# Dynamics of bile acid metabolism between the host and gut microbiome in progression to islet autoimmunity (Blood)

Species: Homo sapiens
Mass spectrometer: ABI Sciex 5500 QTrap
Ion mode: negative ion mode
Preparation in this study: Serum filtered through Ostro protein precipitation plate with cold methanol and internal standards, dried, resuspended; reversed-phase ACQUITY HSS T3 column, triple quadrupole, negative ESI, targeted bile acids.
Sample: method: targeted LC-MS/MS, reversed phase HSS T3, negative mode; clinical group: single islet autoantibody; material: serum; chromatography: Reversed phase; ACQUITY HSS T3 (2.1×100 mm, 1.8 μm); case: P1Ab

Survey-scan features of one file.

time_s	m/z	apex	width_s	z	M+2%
224	106.900	5.4e1	3	-	-
226	106.903	5.0e1	5	-	-
248	106.900	9.1e1	4	-	-
248	106.905	4.7e1	20	-	-
249	106.902	1.5e2	6	-	-
249	106.904	6.8e1	16	-	-
258	80.002	5.1e1	16	-	-
284	80.002	1.1e2	5	-	-
286	74.002	3.9e1	5	-	-
289	106.905	5.1e1	7	-	-
290	106.906	5.2e1	7	-	-
294	80.003	7.6e1	7	-	-
300	80.003	7.6e1	8	-	-
303	74.005	2.5e1	12	-	-
311	80.002	7.6e1	5	-	-
315	106.907	8.5e1	7	-	-
316	106.901	6.4e1	7	-	-
328	80.002	9.5e1	7	-	-
339	74.006	3.6e1	12	-	-
345	106.907	6.1e1	7	-	-
349	80.004	1.2e2	5	-	-
349	106.900	6.1e1	6	-	-
357	74.007	3.6e1	6	-	-
361	106.900	6.1e1	8	-	-
362	80.004	1.4e2	4	-	-
362	74.008	4.9e1	16	-	-
371	80.004	7.5e1	3	-	-
373	331.200	2.0e1	14	-	-
389	80.004	3.2e1	7	-	-
396	331.200	7.8e1	4	-	-
406	80.004	8.5e1	3	-	-
407	331.200	2.0e1	11	-	-
414	74.010	2.5e1	10	-	-
414	331.200	2.0e1	11	-	-
429	74.011	2.0e2	4	-	-
430	74.012	2.6e2	6	-	-
436	80.005	5.8e1	9	-	-
454	80.005	7.7e1	4	-	-
464	80.005	8.7e1	3	-	-
464	74.003	4.9e2	5	-	-
